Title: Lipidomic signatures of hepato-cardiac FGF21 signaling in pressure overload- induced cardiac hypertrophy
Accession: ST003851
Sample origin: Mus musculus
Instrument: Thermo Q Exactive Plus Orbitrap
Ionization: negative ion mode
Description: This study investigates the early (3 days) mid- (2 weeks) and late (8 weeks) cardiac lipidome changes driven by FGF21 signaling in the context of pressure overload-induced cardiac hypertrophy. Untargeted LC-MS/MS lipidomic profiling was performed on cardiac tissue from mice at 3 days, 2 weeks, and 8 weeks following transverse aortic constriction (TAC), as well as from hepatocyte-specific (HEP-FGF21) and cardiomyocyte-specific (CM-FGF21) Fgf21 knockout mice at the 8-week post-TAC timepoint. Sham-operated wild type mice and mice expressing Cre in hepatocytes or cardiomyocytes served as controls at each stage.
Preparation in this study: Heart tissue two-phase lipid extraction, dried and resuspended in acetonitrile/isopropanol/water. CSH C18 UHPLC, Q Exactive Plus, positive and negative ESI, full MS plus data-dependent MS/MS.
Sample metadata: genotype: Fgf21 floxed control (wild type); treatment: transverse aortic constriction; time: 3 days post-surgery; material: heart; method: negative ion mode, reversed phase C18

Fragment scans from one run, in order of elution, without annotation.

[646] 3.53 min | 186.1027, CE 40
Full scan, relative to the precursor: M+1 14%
idx;m/e;Height
1;186.103;999
2;170.071;164
3;166.992;29
4;158.891;23
5;145.076;40
6;127.888;16
7;116.994;31
8;115.919;166
9;107.109;18
10;100.944;24
11;99.924;97
12;67.920;19
13;61.986;19

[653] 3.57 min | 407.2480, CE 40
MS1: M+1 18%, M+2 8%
idx;m/e;Height
1;407.248;58
2;363.186;999
3;319.124;33
4;147.084;49
5;121.031;32

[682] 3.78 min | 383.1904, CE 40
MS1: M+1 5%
idx;m/e;Height
1;383.191;998
2;238.993;32
3;116.927;999
4;115.919;351
5;99.924;586

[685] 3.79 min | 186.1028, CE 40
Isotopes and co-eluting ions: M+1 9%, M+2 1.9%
idx;m/e;Height
1;186.103;999
2;177.015;16
3;170.072;177
4;166.993;18
5;158.892;50
6;145.076;62
7;142.897;61
8;137.144;16
9;127.888;19
10;125.096;22
11;116.994;58
12;115.919;181
13;111.893;25
14;99.924;69
15;97.855;16
16;61.987;25

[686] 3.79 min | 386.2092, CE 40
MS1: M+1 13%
idx;m/e;Height
1;386.210;999
2;359.942;33
3;199.851;47
4;118.925;32
5;116.927;973
6;115.919;345
7;100.925;30
8;99.924;631

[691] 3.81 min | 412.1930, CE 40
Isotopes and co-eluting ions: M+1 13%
idx;m/e;Height
1;412.192;141
2;386.215;293
3;383.193;103
4;293.753;89
5;283.265;347
6;199.921;54
7;199.850;82
8;153.941;50
9;116.927;941
10;115.919;619
11;99.924;999

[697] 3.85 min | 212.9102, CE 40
idx;m/e;Height
1;212.910;250
2;192.990;135
3;173.000;32
4;164.996;39
5;144.989;60
6;118.923;999
7;116.995;55
8;112.984;54
9;68.994;56

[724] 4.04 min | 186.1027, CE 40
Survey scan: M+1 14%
idx;m/e;Height
1;186.103;999
2;170.071;168
3;158.892;32
4;145.076;40
5;142.897;24
6;127.889;18
7;123.039;17
8;116.994;28
9;115.919;136
10;99.924;120

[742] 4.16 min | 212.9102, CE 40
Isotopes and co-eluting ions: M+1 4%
idx;m/e;Height
1;212.910;260
2;192.990;99
3;144.990;31
4;118.923;999
5;112.984;47
6;68.994;42

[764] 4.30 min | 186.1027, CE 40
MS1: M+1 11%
idx;m/e;Height
1;186.103;999
2;170.072;168
3;166.991;35
4;158.893;27
5;145.075;24
6;142.897;38
7;116.995;22
8;115.920;180
9;99.924;106
10;92.994;19
11;61.987;35

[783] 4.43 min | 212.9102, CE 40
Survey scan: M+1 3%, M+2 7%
idx;m/e;Height
1;212.910;246
2;192.990;77
3;164.996;34
4;144.990;43
5;118.923;999
6;116.994;40
7;112.984;39
8;68.994;39

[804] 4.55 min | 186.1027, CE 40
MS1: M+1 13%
idx;m/e;Height
1;186.103;999
2;170.072;174
3;158.892;30
4;145.076;49
5;142.897;45
6;127.887;20
7;117.887;21
8;116.994;28
9;116.928;23
10;115.919;182
11;101.923;19
12;99.924;127
13;92.994;18
14;61.987;23

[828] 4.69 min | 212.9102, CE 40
idx;m/e;Height
1;212.910;231
2;192.990;77
3;164.996;36
4;118.923;999
5;116.994;40
6;112.984;47
7;68.994;45

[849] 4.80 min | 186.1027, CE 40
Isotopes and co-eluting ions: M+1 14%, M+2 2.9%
idx;m/e;Height
1;186.103;999
2;170.072;177
3;167.856;13
4;166.991;34
5;158.892;34
6;145.076;42
7;142.897;36
8;127.888;35
9;116.994;62
10;115.919;158
11;111.894;19
12;101.923;25
13;100.924;21
14;99.924;119
15;61.987;21

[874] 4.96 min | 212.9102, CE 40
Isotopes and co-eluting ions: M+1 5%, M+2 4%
idx;m/e;Height
1;212.910;231
2;192.990;118
3;164.996;55
4;144.989;36
5;118.923;999
6;116.995;34
7;112.984;46
8;68.994;52

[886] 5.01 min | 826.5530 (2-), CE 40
idx;m/e;Height
1;766.532;999
2;765.523;83
3;764.522;30
4;281.238;167
5;280.236;361
6;279.233;417
7;278.221;107
8;277.217;134
9;168.041;36

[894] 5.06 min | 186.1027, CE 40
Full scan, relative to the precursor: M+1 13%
idx;m/e;Height
1;186.103;999
2;178.854;15
3;170.072;167
4;166.991;35
5;162.086;16
6;158.892;26
7;145.076;50
8;142.897;24
9;127.888;43
10;116.994;38
11;115.919;111
12;114.933;18
13;100.925;22
14;99.924;131
15;97.930;26
16;92.994;32
17;70.064;15
18;65.032;17
19;62.065;16
20;61.987;26

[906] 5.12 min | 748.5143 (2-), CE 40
idx;m/e;Height
1;854.612;40
2;748.523;42
3;688.493;999
4;428.371;32
5;327.461;34
6;281.244;39
7;253.218;679
8;227.202;830
9;175.867;31
10;168.043;47
11;127.597;35

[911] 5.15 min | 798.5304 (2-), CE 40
idx;m/e;Height
1;823.453;39
2;738.509;999
3;303.233;350
4;279.232;180
5;275.202;32
6;255.233;77
7;251.201;49
8;227.202;350
9;224.070;54
10;219.252;34
11;168.042;40

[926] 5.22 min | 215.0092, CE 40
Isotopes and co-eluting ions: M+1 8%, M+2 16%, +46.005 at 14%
idx;m/e;Height
1;215.010;999
2;195.007;41
3;194.987;62
4;175.000;23
5;171.019;25
6;169.158;13
7;166.992;89
8;155.009;15
9;154.994;14
10;149.995;13
11;147.005;21
12;144.008;94
13;128.995;41
14;126.999;18
15;120.921;27
16;116.994;44
17;102.999;13
18;99.004;16

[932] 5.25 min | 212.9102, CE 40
idx;m/e;Height
1;212.910;263
2;197.991;35
3;193.007;32
4;192.990;194
5;173.001;64
6;172.985;41
7;164.996;71
8;152.995;44
9;144.989;80
10;128.994;37
11;118.923;999
12;116.994;76
13;112.984;31
14;68.994;58

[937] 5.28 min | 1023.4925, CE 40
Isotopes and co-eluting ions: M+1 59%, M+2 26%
idx;m/e;Height
1;934.733;67
2;369.423;68
3;317.898;76
4;243.232;59
5;193.926;664
6;192.929;215
7;161.027;64
8;149.936;999
9;147.920;117
10;146.922;139
11;109.941;281
12;107.925;301
13;105.920;62
14;93.946;164
15;91.930;994
16;90.932;929
17;90.922;560
18;89.924;166

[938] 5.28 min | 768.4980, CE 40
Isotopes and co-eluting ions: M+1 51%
idx;m/e;Height
1;768.502;256
2;725.097;128
3;720.630;107
4;644.264;98
5;458.269;305
6;327.233;999
7;283.241;431
8;247.935;120
9;229.197;148
10;78.957;557
11;68.951;90

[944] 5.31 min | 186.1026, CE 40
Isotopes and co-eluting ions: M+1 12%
idx;m/e;Height
1;186.103;999
2;170.072;188
3;166.991;44
4;158.892;39
5;158.026;24
6;145.076;62
7;142.897;40
8;135.147;26
9;116.994;73
10;97.930;29

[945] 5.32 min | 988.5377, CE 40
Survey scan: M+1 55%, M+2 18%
idx;m/e;Height
1;158.974;242
2;116.927;37
3;115.919;999
4;99.924;39

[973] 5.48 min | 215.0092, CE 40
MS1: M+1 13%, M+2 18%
idx;m/e;Height
1;215.010;999
2;195.007;42
3;194.987;95
4;175.000;34
5;171.019;24
6;166.992;65
7;147.005;16
8;144.008;129
9;130.994;16
10;128.994;58
11;126.999;27
12;125.986;12
13;120.921;22
14;116.994;62
15;111.080;13
16;99.924;14
17;92.994;21

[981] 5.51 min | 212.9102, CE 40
idx;m/e;Height
1;212.910;231
2;192.990;139
3;173.002;47
4;164.996;53
5;144.990;65
6;118.923;999
7;116.994;52
8;112.984;36
9;68.994;51

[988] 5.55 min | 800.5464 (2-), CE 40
idx;m/e;Height
1;740.526;999
2;279.233;910
3;253.217;489
4;168.042;33

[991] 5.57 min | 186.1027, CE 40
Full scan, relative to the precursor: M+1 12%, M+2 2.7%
idx;m/e;Height
1;186.103;999
2;170.071;192
3;166.992;29
4;158.892;36
5;145.076;68
6;142.897;20
7;127.888;23
8;116.994;60
9;115.919;74
10;99.924;73
11;97.930;20
12;61.987;16

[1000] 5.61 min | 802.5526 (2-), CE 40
idx;m/e;Height
1;742.533;999
2;741.533;107
3;281.239;162
4;280.236;368
5;279.233;374
6;255.225;64
7;254.221;182
8;253.217;237
9;168.042;39
